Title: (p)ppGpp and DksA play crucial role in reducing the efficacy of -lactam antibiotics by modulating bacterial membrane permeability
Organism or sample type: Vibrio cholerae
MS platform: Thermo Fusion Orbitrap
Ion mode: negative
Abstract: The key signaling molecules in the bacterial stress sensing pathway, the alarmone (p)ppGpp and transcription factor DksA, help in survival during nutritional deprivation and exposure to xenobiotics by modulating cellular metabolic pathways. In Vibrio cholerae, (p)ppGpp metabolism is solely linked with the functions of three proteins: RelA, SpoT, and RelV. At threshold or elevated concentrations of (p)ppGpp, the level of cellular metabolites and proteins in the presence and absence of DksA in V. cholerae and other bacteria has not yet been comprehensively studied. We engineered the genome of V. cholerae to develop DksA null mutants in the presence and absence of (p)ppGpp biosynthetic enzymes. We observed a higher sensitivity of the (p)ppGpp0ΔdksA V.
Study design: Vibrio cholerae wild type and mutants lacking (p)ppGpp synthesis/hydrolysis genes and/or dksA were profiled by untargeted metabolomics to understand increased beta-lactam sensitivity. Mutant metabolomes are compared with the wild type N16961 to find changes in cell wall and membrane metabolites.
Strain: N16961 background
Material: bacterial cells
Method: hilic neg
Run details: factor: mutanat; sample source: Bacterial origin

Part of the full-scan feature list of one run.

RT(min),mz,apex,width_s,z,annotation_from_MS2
0.05,134.866,8.6e4,12,-,
0.08,132.868,2.2e5,12,-,
0.08,134.865,1.3e5,12,-,
0.23,160.842,2.1e5,44,1,
0.23,164.836,6.6e4,35,-,
0.70,94.925,6.2e4,19,-,
0.82,116.928,1.2e5,16,-,
0.85,666.060,1.8e6,5,1,
0.85,664.066,9.6e4,5,1,
0.88,321.211,2.9e5,5,1,C16H33O4S-
0.88,413.133,6.5e4,5,-,
0.91,339.200,2.1e7,7,1,
0.91,325.185,2.0e7,9,1,
0.91,265.148,1.2e7,7,1,
0.91,293.180,6.4e6,7,1,
0.91,485.283,2.0e6,7,1,
0.91,473.283,1.7e6,9,1,C28H42O4P-
0.91,309.175,9.9e5,7,1,
0.91,337.206,5.0e5,7,1,C16H33O5S-
0.91,353.200,4.2e5,9,1,
0.91,353.216,3.9e5,7,1,
0.91,381.232,2.1e5,7,1,
0.91,423.162,1.5e5,7,1,
0.91,337.185,1.4e5,7,1,
0.91,134.895,1.2e5,7,-,
0.91,437.177,1.1e5,7,1,
0.91,409.146,9.5e4,7,1,
0.91,421.227,9.2e4,7,1,
0.91,425.258,7.1e4,9,-,
0.91,367.231,5.8e4,7,1,
0.94,311.169,8.7e6,7,1,C17H27O3S-
0.94,297.153,1.4e6,7,1,C16H25O3S-
0.94,397.227,1.6e5,7,1,
0.94,323.169,8.6e4,7,1,
0.94,441.253,5.5e4,7,-,
0.97,275.169,4.4e5,9,1,C14H27O3S-
1.00,719.487,1.3e7,11,1,PG 32:1; C38H73O10P [M-H]-
1.00,745.502,5.7e6,12,1,PG 34:2; C40H75O10P [M-H]-
1.00,717.472,4.1e6,11,1,PG 32:2; C38H71O10P [M-H]-
1.00,691.456,1.1e6,9,1,PG 30:1; C36H69O10P [M-H]-
1.00,773.534,1.7e5,12,1,PG 36:2; C42H79O10P [M-H]-
1.00,759.518,1.0e5,12,1,PG 35:2; C41H77O10P [M-H]-
1.00,689.440,7.5e4,9,1,
1.03,693.471,2.5e6,11,1,
1.03,351.290,4.8e5,7,1,C22H39O3-
1.03,323.259,3.7e5,9,-,C20H35O3-
1.03,311.296,1.6e5,12,-,
1.03,588.438,1.5e5,7,-,
1.03,585.329,1.4e5,7,-,
1.03,665.440,1.4e5,11,1,PG 28:0; C34H67O10P [M-H]-
1.03,528.417,1.0e5,7,-,
1.03,616.470,8.2e4,9,-,
1.03,329.270,8.2e4,7,-,
1.03,485.069,7.2e4,7,-,
1.03,574.423,6.4e4,11,-,
1.05,255.233,4.5e7,7,1,
1.05,283.264,1.8e7,7,1,
1.05,281.249,7.1e6,7,1,
1.05,630.485,2.2e6,5,1,
1.05,112.985,1.6e6,9,1,
1.05,443.247,9.2e5,7,1,
1.05,658.517,6.8e5,5,1,
1.05,269.249,5.2e5,7,1,C17H33O2-
1.05,488.238,4.6e5,7,1,
1.05,279.233,2.5e5,7,-,
1.05,656.501,2.2e5,5,-,
1.05,301.238,1.7e5,7,-,
1.05,381.241,1.1e5,7,-,
1.05,295.264,1.0e5,7,-,
1.05,267.233,1.0e5,7,-,
1.05,735.482,8.2e4,9,1,
1.05,239.129,7.5e4,7,-,
1.05,299.223,6.7e4,9,-,
1.05,296.260,6.4e4,7,-,
1.08,227.202,6.1e7,7,1,
1.08,374.245,2.3e7,7,1,C21H32N3O3-
1.08,434.266,2.2e7,7,1,
1.08,389.291,1.8e7,7,1,
1.08,253.218,1.7e7,7,1,
1.08,417.322,9.4e6,7,1,C23H45O6-
1.08,420.250,5.2e6,9,1,
1.08,602.454,3.1e6,7,1,
1.08,410.222,2.1e6,7,1,
1.08,365.247,1.8e6,7,1,
1.08,585.510,1.6e6,7,-,C35H69O6-
1.08,557.479,1.6e6,5,1,C33H65O6-
1.08,269.212,1.4e6,7,1,C16H29O3-
1.08,393.278,1.3e6,7,1,
1.08,403.307,1.2e6,7,1,
1.08,417.251,1.2e6,7,1,
1.08,126.905,7.2e5,7,-,
1.08,628.470,6.9e5,7,1,
1.08,241.217,6.3e5,7,1,
1.08,361.187,6.0e5,7,-,
1.08,301.166,5.8e5,7,-,
1.08,613.542,5.7e5,7,1,
1.08,325.179,5.3e5,5,1,
1.08,390.240,5.3e5,7,1,
1.08,225.186,5.2e5,7,-,
1.08,271.228,4.6e5,7,1,
1.08,400.307,3.8e5,7,1,
1.08,297.244,3.0e5,7,1,
1.08,251.202,2.8e5,7,-,
1.08,353.210,2.7e5,7,1,
1.08,347.172,2.5e5,5,-,
1.08,233.155,2.4e5,7,1,
1.08,611.526,2.4e5,7,-,
1.08,483.442,2.4e5,7,-,
1.08,785.474,2.2e5,7,-,
1.08,213.186,2.1e5,5,-,
1.08,559.291,1.8e5,7,-,
1.08,543.296,1.6e5,7,-,
1.08,749.498,1.6e5,5,-,
1.08,205.160,1.5e5,7,1,
1.08,311.163,1.5e5,7,-,
1.08,329.047,1.4e5,7,-,
1.08,351.194,1.4e5,7,-,
1.08,68.996,1.3e5,9,-,
1.08,273.207,1.2e5,7,-,
1.08,313.079,1.1e5,9,-,
1.08,239.202,8.7e4,7,-,
1.08,221.155,8.2e4,5,-,
1.08,211.134,8.1e4,7,-,
1.08,445.353,7.0e4,7,-,
1.08,295.228,6.9e4,9,-,
1.08,297.047,6.5e4,11,-,
1.11,473.218,6.3e6,7,1,
1.11,375.275,2.0e6,7,1,
1.11,459.203,9.8e5,7,1,
1.11,199.170,7.3e5,7,1,
1.11,239.060,7.3e5,7,1,C8H15O6S-
1.11,372.276,5.7e5,9,1,C20H38NO5-
1.11,197.155,4.7e5,7,-,
1.11,361.260,4.4e5,7,-,
1.11,456.203,4.1e5,5,1,
1.11,641.406,3.6e5,7,1,
1.11,449.174,3.4e5,5,-,
1.11,134.894,2.6e5,14,-,
1.11,241.181,2.3e5,12,-,
1.11,223.029,2.3e5,11,-,
1.11,515.265,2.1e5,7,-,
1.11,575.286,1.9e5,7,1,
1.11,299.259,1.4e5,14,1,C18H35O3-
1.11,672.957,1.2e5,16,-,
1.11,240.059,1.0e5,7,-,
1.11,136.892,9.5e4,14,-,
1.11,243.197,9.3e4,9,-,
1.11,551.242,8.6e4,5,-,
1.11,670.441,6.4e4,7,1,
1.11,787.470,5.6e4,11,1,
1.11,561.271,5.5e4,7,-,
1.14,293.176,2.4e5,7,-,
1.14,171.139,1.7e5,7,1,
1.14,445.200,1.1e5,7,-,
1.14,270.208,1.0e5,7,-,
1.14,529.244,9.1e4,7,-,
1.14,152.035,7.0e4,12,-,
1.17,165.041,4.9e5,7,-,
1.17,151.040,3.5e5,7,-,
1.17,215.165,2.4e5,7,-,
1.17,157.123,2.0e5,9,1,
1.17,233.046,1.7e5,5,-,
1.17,511.304,1.7e5,7,-,
1.17,437.240,1.5e5,9,1,
1.17,213.150,1.4e5,7,-,
1.17,225.062,1.4e5,5,-,
1.17,267.114,8.7e4,7,-,
1.17,489.213,8.2e4,7,-,
1.17,163.040,6.0e4,5,-,
1.20,483.273,2.9e6,7,1,LPG 16:0; C22H45O9P [M-H]-
1.20,129.056,1.5e6,9,1,
1.20,509.289,9.5e5,7,1,
1.20,121.029,5.1e5,7,1,
1.20,144.045,4.1e5,7,1,
1.20,673.463,4.0e5,12,2,
1.20,253.145,3.7e5,7,1,
1.20,686.973,2.3e5,14,1,
1.20,672.456,1.5e5,16,-,
1.20,814.525,1.1e5,5,1,
1.20,660.957,1.0e5,11,-,
1.20,163.076,9.9e4,9,-,
1.20,110.958,8.9e4,9,-,
1.20,645.450,8.8e4,12,1,
1.20,445.187,6.6e4,7,-,
1.20,659.448,6.5e4,19,2,
1.20,505.208,6.2e4,7,-,
1.20,685.464,5.9e4,16,2,
1.20,699.479,5.7e4,14,2,
1.23,481.257,8.3e5,9,1,LPG 16:1; C22H43O9P [M-H]-
1.23,788.509,2.8e5,7,1,
1.23,786.493,1.4e5,7,1,
1.23,762.494,6.6e4,5,-,
1.23,187.134,6.5e4,5,-,
1.23,144.111,6.3e4,55,-,
1.26,285.126,1.1e5,5,1,
1.29,714.508,3.0e6,9,1,PE 34:2; C39H74NO8P [M-H]-
1.29,686.477,3.0e6,9,1,
1.29,716.524,8.7e5,12,-,PE 34:1; C39H76NO8P [M-H]-
1.29,742.540,1.7e5,9,-,
1.29,115.040,1.5e5,7,-,
1.29,728.524,9.1e4,9,1,
1.29,171.103,6.0e4,9,-,
1.32,688.492,9.1e6,9,1,
1.32,662.477,5.4e6,33,1,PE 30:0; C35H70NO8P [M-H]-
1.32,422.328,4.4e6,5,1,
1.32,408.312,1.5e6,7,1,
1.32,450.359,1.3e6,5,1,
1.32,452.278,1.1e6,7,1,LPE 16:0; C21H44NO7P [M-H]-
1.32,660.462,9.4e5,9,1,
1.32,450.263,9.3e5,5,1,
1.32,478.294,5.7e5,5,1,LPE 18:1; C23H46NO7P [M-H]-
1.32,436.343,4.6e5,7,1,C26H46NO4-
1.32,348.276,4.2e5,7,-,
1.32,405.313,3.7e5,5,-,
1.32,634.446,2.3e5,9,1,PE 28:0; C33H66NO8P [M-H]-
1.32,165.056,1.5e5,7,1,C9H9O3-
1.32,211.010,1.4e5,5,-,
1.32,658.446,1.2e5,7,-,PE 30:2; C35H66NO8P [M-H]-
1.32,424.247,9.4e4,5,1,
1.32,131.071,9.2e4,14,-,
1.32,398.283,8.4e4,5,-,
1.32,334.260,7.9e4,7,-,
1.32,704.487,6.5e4,9,-,
1.32,362.247,5.5e4,5,-,
1.35,394.296,3.1e5,7,1,
1.35,391.297,1.1e5,10,-,
1.41,217.003,9.8e4,18,1,
1.41,786.470,6.6e4,18,-,
1.43,156.991,1.1e6,19,1,
1.43,141.017,3.1e5,19,1,
1.43,356.104,8.9e4,14,1,
1.43,420.251,8.8e4,9,1,
1.43,149.028,8.7e4,16,1,
1.43,127.001,7.4e4,16,-,
1.46,673.463,9.4e4,27,2,
1.46,134.047,7.9e4,18,1,
1.46,128.959,5.9e4,14,-,
1.49,147.066,4.1e5,12,1,C6H11O4-
1.49,142.975,2.9e5,16,1,
1.52,125.035,1.6e5,11,1,
1.55,197.808,8.5e4,12,-,
1.55,195.811,6.6e4,12,-,
1.55,293.176,6.0e4,21,-,C17H25O4-
1.58,96.970,5.6e4,7,-,
1.61,332.059,1.9e5,11,1,
1.61,762.425,1.1e5,19,1,
1.61,116.928,9.3e4,16,-,
1.64,690.508,2.7e5,32,1,PE 32:0; C37H74NO8P [M-H]-
1.64,162.839,1.8e5,28,1,
1.64,160.842,1.7e5,25,-,
1.64,736.410,1.6e5,14,1,
1.64,220.971,8.3e4,16,-,
1.67,134.894,3.7e5,27,-,
1.67,136.892,1.2e5,27,-,
1.67,309.084,9.1e4,16,1,C12H13N4O6-
1.67,162.842,6.9e4,16,-,
1.76,111.020,5.9e5,18,1,
2.08,478.294,1.8e5,12,1,LPE 18:1; C23H46NO7P [M-H]-
2.14,452.278,3.8e5,12,1,LPE 16:0; C21H44NO7P [M-H]-
2.17,450.263,1.7e5,14,1,LPE 16:1; C21H42NO7P [M-H]-
2.26,836.675,9.3e4,55,-,
2.26,944.013,7.0e4,53,1,
2.29,360.072,5.9e4,41,1,
2.32,840.004,9.1e4,55,-,
2.35,134.047,8.0e4,20,-,C5H4N5-
2.44,140.976,5.7e5,50,-,
2.44,142.973,5.7e5,50,-,
2.44,195.976,2.9e5,48,-,
2.44,87.972,2.7e5,53,-,
2.44,193.979,2.2e5,48,-,
2.44,144.970,1.9e5,48,-,
2.44,89.969,1.9e5,50,-,
2.44,197.973,1.4e5,48,-,
2.44,462.990,9.8e4,53,1,
2.44,695.999,9.2e4,55,-,
2.44,329.483,9.1e4,48,-,
2.44,330.481,8.4e4,50,-,
2.44,301.983,7.9e4,48,-,
2.44,328.484,7.9e4,48,-,
2.44,108.920,7.2e4,50,-,
2.44,106.923,7.2e4,48,-,
2.44,499.657,7.1e4,48,-,
2.44,498.325,6.7e4,50,1,
2.44,356.983,6.6e4,48,-,
2.44,339.200,6.3e4,14,-,
2.44,354.986,6.3e4,48,-,
2.44,303.980,6.1e4,53,-,
2.44,693.336,6.1e4,53,1,
2.44,497.660,6.0e4,53,-,
2.44,460.993,5.6e4,53,-,
2.47,70.946,6.2e5,57,-,
2.47,125.946,2.2e5,48,-,
2.47,123.949,2.1e5,52,-,
2.47,257.044,1.4e5,30,-,
2.47,695.333,1.0e5,57,-,
2.47,694.002,8.7e4,55,-,
2.47,409.986,8.5e4,48,1,
2.47,838.672,8.2e4,57,-,
2.47,837.507,7.9e4,53,-,
2.47,127.943,7.4e4,48,-,
2.47,498.991,6.9e4,57,-,
2.50,838.006,1.8e5,57,1,
2.50,694.667,9.8e4,53,-,
2.50,696.664,6.4e4,53,-,
2.53,355.985,5.6e4,43,-,
2.56,279.039,7.2e4,25,-,
2.56,96.987,6.8e4,46,-,
2.56,836.509,6.8e4,53,2,
2.56,944.512,6.3e4,50,1,
2.56,171.008,6.3e4,23,-,
2.56,980.014,5.6e4,53,-,
2.59,135.031,5.3e5,23,1,C5H3N4O-
2.59,80.975,3.1e5,34,-,
2.59,94.990,1.6e5,44,-,
2.59,839.338,8.6e4,55,-,
2.59,838.506,7.9e4,48,2,
2.59,946.010,5.7e4,55,-,
2.62,72.943,5.2e5,57,-,
2.62,82.972,1.4e5,36,-,
2.62,248.979,6.6e4,48,-,
2.68,117.019,7.8e5,30,1,
2.68,836.009,1.2e5,57,-,
2.68,837.341,1.0e5,57,-,
2.68,73.029,7.5e4,34,-,
2.71,116.035,1.7e5,39,-,C4H6NO3-
2.71,112.985,1.3e5,36,-,
2.71,102.019,1.3e5,37,-,
2.71,131.035,1.2e5,36,-,C5H7O4-
2.71,74.940,9.8e4,53,-,
2.80,128.035,1.3e5,39,-,
2.82,122.025,2.7e6,9,1,
2.82,145.050,2.9e5,9,1,C6H9O4-
2.82,133.050,1.8e5,11,-,
2.82,88.004,1.0e5,32,-,
2.82,158.082,5.8e4,43,-,
2.85,89.024,1.8e6,9,1,
2.85,155.010,1.7e6,7,1,C5H3N2O4-
2.85,111.020,1.5e6,7,1,
2.85,110.899,5.9e5,103,-,
2.85,189.034,2.4e5,7,-,C6H9N2O3S-
2.85,75.009,1.7e5,52,-,
2.85,112.896,9.6e4,103,-,
2.85,129.056,8.5e4,67,-,
2.85,98.025,6.3e4,48,-,
2.85,142.051,6.1e4,44,-,
2.85,257.114,5.6e4,9,-,
2.88,108.902,8.4e5,103,-,
2.88,134.894,4.3e5,51,-,
2.88,253.217,2.4e5,115,1,
2.88,101.024,1.4e5,57,-,C4H5O3-
2.88,136.892,1.4e5,46,-,
2.88,162.842,1.3e5,12,-,
2.88,164.839,1.2e5,12,-,
2.88,227.104,9.7e4,7,-,
2.88,302.066,7.3e4,9,-,
2.91,255.233,7.0e5,178,1,C16H31O2-
2.91,92.928,1.9e5,41,-,
2.91,94.925,1.2e5,39,-,
2.91,184.831,1.0e5,35,-,
2.91,182.834,1.0e5,43,-,
2.91,220.971,8.8e4,32,-,
2.91,311.169,8.2e4,124,-,
2.91,162.042,8.2e4,11,-,
2.91,171.103,5.5e4,113,-,
2.94,258.764,1.4e5,99,-,
2.94,256.767,1.0e5,103,-,
2.94,411.108,8.7e4,23,1,
2.97,274.093,1.9e6,9,1,C11H16NO7-
2.97,310.070,3.1e5,9,1,C11H17ClNO7-
3.00,202.072,1.1e5,7,-,
3.00,337.089,9.7e4,9,-,
3.00,325.184,9.5e4,30,1,
3.00,339.200,7.5e4,20,1,
3.00,316.723,6.3e4,105,-,
3.00,408.627,5.8e4,53,-,
3.00,284.268,5.8e4,178,1,
3.03,227.202,3.3e5,163,1,C14H27O2-
3.03,116.928,1.3e5,105,-,
3.03,334.694,1.1e5,59,-,
3.03,260.762,8.0e4,51,-,
3.03,281.249,7.5e4,115,-,
3.03,482.559,6.1e4,46,-,
3.03,406.630,5.8e4,37,-,
3.09,218.103,2.1e6,7,1,
3.09,160.061,8.3e5,7,1,C6H11NO4 [M-H]-
3.09,254.080,4.1e5,7,1,C9H17NO5 [M+Cl]-
3.09,300.182,3.0e5,7,1,C15H26NO5-
3.09,336.159,1.7e5,7,-,
3.09,231.135,1.2e5,7,-,C10H19N2O4-
3.09,229.156,5.8e4,7,-,
3.09,74.025,5.5e4,9,-,
3.09,88.040,5.5e4,9,-,
3.12,152.996,7.5e4,5,-,
3.15,110.036,1.7e5,23,-,
3.15,330.700,7.3e4,55,-,
3.15,188.093,6.0e4,9,-,
3.18,332.697,1.5e5,103,-,
3.21,274.093,7.8e5,9,1,
3.21,310.070,1.2e5,11,-,C11H17ClNO7-
3.24,283.264,2.8e5,183,-,
